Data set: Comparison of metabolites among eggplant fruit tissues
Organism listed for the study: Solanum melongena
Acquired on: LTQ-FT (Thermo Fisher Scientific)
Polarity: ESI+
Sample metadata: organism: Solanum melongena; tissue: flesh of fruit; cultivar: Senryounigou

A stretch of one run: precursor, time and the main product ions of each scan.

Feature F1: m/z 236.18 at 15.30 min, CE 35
```text
86.04|100
87.12|6
```

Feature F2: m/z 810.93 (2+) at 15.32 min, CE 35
```text
666.16|22
680.11|100
681.04|16
722.59|23
736.39|84
737.07|85
788.66|21
1164.59|31
1165.59|15
1221.59|16
```

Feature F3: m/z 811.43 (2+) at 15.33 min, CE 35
```text
666.69|11
680.07|52
681.17|17
722.65|12
736.69|100
737.69|18
788.15|12
1164.57|22
1165.56|9
1221.62|8
```

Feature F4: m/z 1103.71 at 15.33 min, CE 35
```text
485.45|12
486.37|11
607.36|11
647.38|13
665.28|100
666.40|38
1043.47|39
1044.61|14
1045.63|10
1083.68|25
```

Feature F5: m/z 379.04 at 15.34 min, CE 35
```text
309.99|100
311.13|15
312.03|25
```

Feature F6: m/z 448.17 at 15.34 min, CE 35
```text
256.18|100
257.24|16
402.46|3
429.56|2
430.35|13
431.41|5
```

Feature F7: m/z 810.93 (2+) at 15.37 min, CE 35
```text
666.08|22
680.07|64
681.02|14
722.70|19
736.65|100
737.59|20
788.23|19
1164.60|21
1165.59|12
1221.62|10
```

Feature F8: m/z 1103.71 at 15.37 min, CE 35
```text
339.22|11
647.49|18
648.41|11
665.33|100
666.42|30
892.42|21
1043.31|31
1044.45|25
1083.70|17
1084.62|12
```

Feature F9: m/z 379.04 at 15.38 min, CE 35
```text
309.99|100
310.97|12
311.99|29
```

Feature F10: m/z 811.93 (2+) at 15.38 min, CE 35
```text
666.08|14
680.09|52
680.95|9
722.61|13
736.69|100
737.55|23
787.97|9
788.67|8
1164.64|19
1221.62|8
```

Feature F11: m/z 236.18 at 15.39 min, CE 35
```text
86.05|100
87.10|5
```

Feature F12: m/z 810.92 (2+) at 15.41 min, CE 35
```text
666.61|10
680.14|54
681.05|11
722.46|11
736.66|100
737.56|23
787.97|11
1164.58|18
1165.52|13
1221.63|11
```

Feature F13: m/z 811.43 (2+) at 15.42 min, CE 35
```text
680.10|49
681.04|12
722.45|10
736.65|100
737.59|19
788.15|14
1065.57|9
1164.61|15
1165.52|10
1221.54|9
```

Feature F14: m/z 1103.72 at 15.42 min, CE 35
```text
485.29|13
607.49|11
647.31|32
665.29|100
666.43|36
892.40|15
1043.37|28
1044.43|24
1083.68|27
1084.67|11
```

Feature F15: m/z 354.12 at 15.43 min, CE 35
```text
162.08|100
163.17|4
```

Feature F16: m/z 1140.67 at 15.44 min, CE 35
```text
1010.59|8
1053.66|5
1081.62|100
1082.63|50
1083.62|30
1084.63|5
1111.81|4
1121.70|41
1122.67|28
1123.66|12
```

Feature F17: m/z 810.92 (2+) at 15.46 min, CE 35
```text
666.17|15
679.80|24
680.56|35
723.11|11
736.59|100
737.60|18
788.08|10
1065.54|9
1164.56|16
1165.61|11
```

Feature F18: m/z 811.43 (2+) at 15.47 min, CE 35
```text
680.11|54
681.07|10
723.10|9
736.65|100
737.60|20
788.18|20
793.29|10
1164.59|18
1165.60|13
1221.56|8
```

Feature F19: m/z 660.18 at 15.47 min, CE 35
```text
236.04|14
264.04|100
321.19|46
339.16|13
393.14|64
468.12|28
531.18|43
585.19|50
586.24|12
642.28|15
```

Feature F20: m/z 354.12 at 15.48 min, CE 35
```text
162.07|100
163.08|3
```

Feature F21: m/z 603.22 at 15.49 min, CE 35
```text
251.10|7
279.10|21
297.02|100
298.18|14
411.17|87
412.24|14
557.26|9
585.27|50
586.37|9
593.40|5
```

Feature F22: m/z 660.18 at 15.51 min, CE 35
```text
264.02|100
265.15|13
321.19|17
339.05|10
393.04|46
468.08|22
531.09|45
532.16|9
585.16|54
586.14|14
```

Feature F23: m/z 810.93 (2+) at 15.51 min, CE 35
```text
666.62|11
680.07|63
681.09|11
723.10|12
736.63|100
737.64|25
788.13|16
1065.61|10
1164.63|19
1165.55|10
```

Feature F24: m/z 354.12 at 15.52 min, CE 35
```text
162.04|100
163.13|3
```

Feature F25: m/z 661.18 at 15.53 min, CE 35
```text
236.05|9
264.04|100
265.04|15
321.19|10
339.17|12
393.11|37
468.11|24
531.13|58
585.24|49
586.32|14
```

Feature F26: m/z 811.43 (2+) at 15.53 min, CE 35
```text
666.08|15
680.08|45
680.96|9
722.65|15
736.64|100
737.49|12
788.11|16
1065.55|8
1164.58|14
1165.65|11
```

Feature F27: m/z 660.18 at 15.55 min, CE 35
```text
207.10|8
236.10|9
264.03|100
265.15|12
393.09|32
468.19|16
531.10|37
532.28|8
585.25|46
586.32|12
```

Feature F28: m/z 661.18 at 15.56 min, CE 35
```text
236.14|11
264.08|100
265.16|13
339.07|12
393.04|36
468.10|17
531.06|44
532.12|10
585.25|46
586.27|12
```

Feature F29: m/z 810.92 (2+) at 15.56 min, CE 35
```text
666.15|17
679.97|40
680.60|29
722.67|18
736.67|100
737.60|23
788.13|20
1065.62|11
1164.53|21
1165.52|10
```

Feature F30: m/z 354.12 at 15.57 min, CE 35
```text
162.08|100
163.09|4
```

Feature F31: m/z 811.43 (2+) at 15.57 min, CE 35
```text
666.11|22
680.10|62
681.16|13
722.63|12
736.61|100
737.65|24
787.97|16
1164.65|19
1165.55|9
1221.68|9
```

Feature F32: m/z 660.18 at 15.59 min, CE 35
```text
207.06|10
236.12|9
264.11|100
265.11|11
339.01|11
393.02|27
468.11|20
531.13|41
585.21|47
586.23|13
```

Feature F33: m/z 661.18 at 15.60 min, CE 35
```text
207.06|10
236.07|9
264.08|100
265.11|16
339.14|13
393.09|33
468.11|23
531.07|50
585.19|46
586.27|12
```

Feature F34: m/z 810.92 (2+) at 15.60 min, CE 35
```text
666.15|21
680.09|58
681.14|12
722.62|16
736.68|100
737.67|23
788.21|14
1065.47|9
1164.56|20
1165.59|10
```

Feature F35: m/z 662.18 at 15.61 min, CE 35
```text
264.07|100
265.07|17
339.14|12
393.06|23
468.08|21
531.15|49
532.21|15
585.23|40
586.27|17
643.35|9
```

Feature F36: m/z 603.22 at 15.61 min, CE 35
```text
251.29|7
279.18|30
297.09|91
298.05|17
410.04|4
411.16|100
412.27|18
557.26|10
585.23|51
586.28|21
```

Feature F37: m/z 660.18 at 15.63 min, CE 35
```text
207.01|8
236.05|10
264.10|100
265.18|13
339.06|8
393.08|30
468.14|16
531.11|40
585.18|42
586.31|17
```

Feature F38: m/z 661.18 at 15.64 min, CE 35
```text
207.09|10
264.05|100
265.14|13
339.08|12
393.11|36
468.12|19
531.12|48
532.10|9
585.20|44
586.22|18
```

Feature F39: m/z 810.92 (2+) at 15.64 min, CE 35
```text
666.11|15
679.87|35
680.53|34
722.65|18
736.66|100
737.59|20
788.17|17
1164.64|21
1165.54|11
1221.65|11
```

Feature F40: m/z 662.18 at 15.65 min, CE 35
```text
264.05|100
265.10|25
339.07|13
393.10|30
468.13|16
531.12|52
532.09|20
585.17|36
586.15|24
587.27|11
```

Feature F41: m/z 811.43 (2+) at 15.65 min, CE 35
```text
666.16|27
680.09|88
681.12|18
722.44|17
723.23|18
736.44|99
737.18|100
788.14|23
1164.57|31
1165.58|22
```

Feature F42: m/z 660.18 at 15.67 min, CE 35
```text
236.16|14
264.05|100
265.16|11
339.04|8
393.13|34
468.14|17
531.15|47
585.24|59
586.29|13
642.18|8
```

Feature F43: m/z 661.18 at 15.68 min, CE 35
```text
236.13|9
264.09|100
265.09|14
339.11|11
393.09|31
468.13|18
531.11|49
532.14|14
585.24|51
586.26|13
```

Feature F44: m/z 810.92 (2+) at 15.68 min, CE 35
```text
666.13|15
679.86|28
680.55|32
722.58|9
736.59|100
737.56|15
788.11|13
793.26|9
1164.56|19
1221.62|10
```

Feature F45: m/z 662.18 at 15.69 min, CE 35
```text
236.05|9
264.05|100
265.12|19
339.04|12
393.05|31
468.12|17
531.13|58
532.12|15
585.19|47
586.20|16
```

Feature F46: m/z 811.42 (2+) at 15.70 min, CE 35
```text
666.07|16
680.05|64
680.98|11
722.64|11
736.61|100
737.61|29
788.18|23
1065.51|11
1164.59|20
1165.56|12
```

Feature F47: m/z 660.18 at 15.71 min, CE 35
```text
207.06|10
236.10|14
264.08|100
265.19|11
339.08|13
393.08|37
468.03|18
531.12|40
585.15|54
586.22|11
```

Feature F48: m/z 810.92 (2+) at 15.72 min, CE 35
```text
666.19|18
679.82|49
680.57|57
722.64|27
736.45|100
737.13|74
787.87|16
1164.53|29
1165.50|16
1221.61|17
```

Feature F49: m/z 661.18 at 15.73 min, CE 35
```text
236.16|9
264.04|100
265.15|13
339.09|10
393.09|23
468.14|16
531.10|50
532.15|10
585.21|45
586.16|14
```

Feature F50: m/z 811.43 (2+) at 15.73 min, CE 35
```text
665.85|17
666.67|13
680.10|88
680.95|22
722.69|20
736.50|100
737.13|84
788.16|28
1164.57|29
1165.57|19
```

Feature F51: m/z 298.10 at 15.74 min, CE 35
```text
97.02|2
136.07|100
137.04|6
163.04|5
```

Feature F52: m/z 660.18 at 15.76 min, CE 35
```text
207.08|9
236.10|10
264.01|100
265.08|14
339.19|10
393.17|31
468.06|17
531.12|56
585.18|51
586.20|15
```

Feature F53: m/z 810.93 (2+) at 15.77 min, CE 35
```text
666.18|17
679.84|33
680.53|34
722.67|15
736.62|100
737.60|21
788.11|19
1065.60|10
1164.57|17
1165.69|13
```

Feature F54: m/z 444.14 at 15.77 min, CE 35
```text
252.15|76
253.09|10
270.16|28
271.26|5
398.19|100
399.20|25
426.19|33
427.16|8
```

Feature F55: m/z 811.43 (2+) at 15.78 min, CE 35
```text
665.87|9
680.12|58
681.12|14
722.70|13
736.67|100
737.62|18
788.19|18
1065.50|10
1164.55|18
1165.57|10
```

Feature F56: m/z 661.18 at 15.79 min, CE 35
```text
236.17|8
264.07|100
265.12|12
339.07|9
393.06|30
468.14|11
531.09|48
532.19|14
585.24|45
586.24|11
```

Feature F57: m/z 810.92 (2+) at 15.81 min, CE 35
```text
666.14|17
680.09|61
681.09|9
722.61|16
736.56|100
737.44|22
788.56|9
1065.55|10
1164.58|19
1165.61|12
```

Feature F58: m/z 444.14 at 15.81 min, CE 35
```text
252.15|71
253.12|9
270.16|27
271.16|4
398.23|100
399.20|22
426.26|33
427.27|7
```

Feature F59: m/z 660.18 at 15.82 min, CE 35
```text
263.99|100
265.17|13
297.26|11
339.23|10
393.28|29
468.08|22
531.02|54
585.20|50
586.20|22
643.27|17
```

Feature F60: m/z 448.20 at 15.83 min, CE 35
```text
259.22|100
260.19|20
284.18|56
301.24|67
302.14|20
319.22|34
406.24|47
407.28|11
430.20|40
431.25|22
```

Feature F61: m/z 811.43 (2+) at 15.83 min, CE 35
```text
666.16|14
680.05|55
681.05|15
723.16|11
736.60|100
737.58|19
788.13|16
1164.59|17
1165.58|13
1221.55|9
```

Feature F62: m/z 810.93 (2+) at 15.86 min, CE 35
```text
666.04|33
680.12|100
681.06|24
722.71|31
736.39|82
737.04|88
788.15|32
1164.64|34
1165.61|20
1221.76|17
```

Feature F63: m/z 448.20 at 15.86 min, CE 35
```text
256.15|32
259.18|100
260.29|14
284.19|47
301.24|61
302.23|17
319.28|25
406.24|40
430.21|47
431.24|26
```

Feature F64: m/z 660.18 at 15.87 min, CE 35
```text
264.04|100
265.26|13
339.05|11
393.15|40
466.25|13
468.22|21
531.07|37
585.29|39
642.30|13
643.31|10
```

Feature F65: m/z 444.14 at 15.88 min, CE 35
```text
184.14|2
252.14|82
253.08|8
270.15|30
271.02|4
398.19|100
399.23|29
411.88|2
426.23|33
427.07|10
```

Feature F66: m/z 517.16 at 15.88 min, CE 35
```text
163.15|100
325.08|54
340.25|32
341.35|9
355.18|13
435.33|9
444.36|13
481.13|8
499.20|77
500.27|44
```

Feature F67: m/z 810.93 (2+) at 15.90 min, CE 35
```text
665.89|9
666.59|10
680.12|62
681.12|13
722.64|15
736.67|100
737.60|20
788.15|18
1164.58|19
1165.58|14
```

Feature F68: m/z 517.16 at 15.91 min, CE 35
```text
163.14|100
323.31|7
324.94|54
340.22|33
355.07|11
444.36|13
468.37|8
499.23|69
500.31|32
501.37|7
```

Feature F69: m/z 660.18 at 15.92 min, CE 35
```text
207.19|21
236.04|19
264.09|100
393.21|57
467.30|34
468.25|24
469.24|14
531.05|55
585.32|91
642.37|29
```

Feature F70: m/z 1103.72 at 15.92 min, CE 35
```text
485.32|11
486.43|13
647.40|26
665.38|100
666.32|30
892.32|14
1043.50|25
1044.59|31
1083.67|13
1084.56|14
```

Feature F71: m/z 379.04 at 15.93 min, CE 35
```text
309.96|100
311.00|14
312.08|30
```

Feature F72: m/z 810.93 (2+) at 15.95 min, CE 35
```text
665.86|10
666.54|12
680.10|66
681.12|14
722.73|17
736.64|100
737.56|14
788.14|20
1164.54|24
1165.58|13
```

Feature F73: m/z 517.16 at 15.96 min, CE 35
```text
163.03|100
252.26|5
323.40|7
325.01|51
340.34|16
355.10|15
444.38|12
498.32|4
499.33|47
500.32|21
```

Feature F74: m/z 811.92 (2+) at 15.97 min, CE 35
```text
666.06|17
680.09|47
681.06|14
722.68|16
736.58|100
737.54|26
788.65|13
1164.66|21
1165.67|11
1221.62|12
```

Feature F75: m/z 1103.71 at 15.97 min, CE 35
```text
485.34|13
486.32|12
647.42|19
665.37|100
666.38|29
892.52|15
1043.45|24
1044.58|21
1083.66|17
1084.69|11
```

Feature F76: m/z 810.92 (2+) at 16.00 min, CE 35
```text
665.86|10
666.73|11
680.14|59
681.08|12
722.68|14
736.66|100
737.46|12
788.10|15
1164.55|18
1165.56|12
```

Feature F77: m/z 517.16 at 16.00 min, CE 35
```text
163.02|100
324.42|15
325.15|43
340.35|8
355.13|9
444.42|9
471.37|3
498.06|6
499.18|39
500.42|12
```

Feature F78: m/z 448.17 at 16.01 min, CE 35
```text
256.14|100
257.22|14
430.25|9
431.33|2
```

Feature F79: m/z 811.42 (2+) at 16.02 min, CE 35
```text
666.64|22
679.85|56
680.46|45
722.66|23
736.35|95
737.15|100
788.11|26
1164.63|29
1165.57|21
1221.66|15
```

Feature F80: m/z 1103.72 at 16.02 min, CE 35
```text
485.28|15
486.43|16
647.35|24
665.36|100
666.40|36
892.39|19
1043.57|45
1044.50|20
1083.67|20
1084.81|14
```

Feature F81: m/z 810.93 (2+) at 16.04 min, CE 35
```text
666.12|31
680.09|98
681.03|21
722.67|24
736.43|100
737.05|94
788.23|30
1065.54|15
1164.57|35
1165.62|22
```

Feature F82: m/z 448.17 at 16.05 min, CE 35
```text
256.22|100
257.21|14
430.25|8
431.32|3
```

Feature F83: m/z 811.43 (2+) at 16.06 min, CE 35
```text
666.15|13
680.08|48
681.04|12
722.71|16
736.66|100
737.50|23
788.17|14
793.33|8
1164.65|17
1165.60|10
```

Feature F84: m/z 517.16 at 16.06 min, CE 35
```text
163.05|79
325.05|63
435.21|50
444.38|100
463.07|43
471.32|47
481.02|41
499.22|96
500.40|75
501.39|34
```

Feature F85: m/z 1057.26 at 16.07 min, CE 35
```text
409.24|8
455.07|3
459.11|3
481.13|11
645.11|6
655.16|3
673.14|19
846.91|4
865.15|100
866.30|12
```

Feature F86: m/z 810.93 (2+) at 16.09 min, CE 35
```text
666.26|47
679.84|78
680.55|67
722.67|31
736.34|100
737.09|92
788.08|24
1065.47|21
1164.61|36
1165.63|22
```

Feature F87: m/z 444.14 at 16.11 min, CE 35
```text
252.13|67
253.23|10
270.12|32
271.27|4
398.24|100
399.21|22
426.18|36
427.33|8
```

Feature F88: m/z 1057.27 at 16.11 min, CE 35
```text
408.99|7
427.34|6
439.18|5
453.24|5
481.16|11
631.32|8
673.21|27
690.85|6
865.10|100
866.21|11
```

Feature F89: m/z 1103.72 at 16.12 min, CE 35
```text
485.33|15
486.43|13
647.29|16
665.32|100
666.36|31
892.57|15
1043.43|27
1044.53|17
1083.66|22
1084.78|12
```

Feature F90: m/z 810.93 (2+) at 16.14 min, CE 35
```text
666.54|10
680.12|60
681.06|13
722.41|12
723.04|15
736.65|100
737.57|17
788.26|22
1164.56|22
1165.54|12
```

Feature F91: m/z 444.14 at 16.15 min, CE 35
```text
252.15|63
253.11|10
270.13|31
271.18|5
398.25|100
399.21|24
426.21|37
427.27|7
```

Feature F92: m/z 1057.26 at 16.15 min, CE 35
```text
413.25|10
439.14|8
481.27|12
499.10|11
627.03|9
631.42|8
673.22|41
864.55|14
865.19|100
866.17|25
```

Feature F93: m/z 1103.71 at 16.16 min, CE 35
```text
486.30|13
647.26|19
665.34|100
666.35|35
667.36|12
892.49|13
1043.53|29
1044.53|16
1083.51|17
1084.70|16
```

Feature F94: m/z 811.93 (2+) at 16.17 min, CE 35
```text
666.13|15
680.12|58
681.16|12
722.63|15
736.63|100
737.46|17
788.25|21
1065.63|8
1164.60|19
1165.61|12
```

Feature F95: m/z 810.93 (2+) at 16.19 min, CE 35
```text
666.04|15
680.14|58
681.10|11
723.09|11
736.67|100
737.67|15
788.16|19
1065.58|8
1164.59|18
1165.55|12
```

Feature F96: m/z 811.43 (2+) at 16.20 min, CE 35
```text
665.98|12
680.09|61
681.08|11
722.68|15
736.63|100
737.57|27
788.16|19
793.21|10
1164.63|19
1165.63|13
```

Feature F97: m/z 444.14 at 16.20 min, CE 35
```text
184.10|2
252.13|64
253.21|11
270.15|33
271.18|4
398.17|100
399.32|24
426.23|35
427.21|9
```

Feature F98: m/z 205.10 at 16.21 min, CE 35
```text
188.10|100
189.11|10
```

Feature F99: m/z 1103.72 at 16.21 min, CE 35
```text
485.49|11
607.31|12
647.44|26
665.36|100
666.36|45
1043.45|29
1044.64|17
1045.68|12
1083.63|25
1084.55|13
```

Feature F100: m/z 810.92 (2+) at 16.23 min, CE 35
```text
666.01|15
680.15|71
722.33|10
723.25|11
736.65|100
737.61|18
788.17|25
1065.53|8
1164.61|17
1165.61|10
```
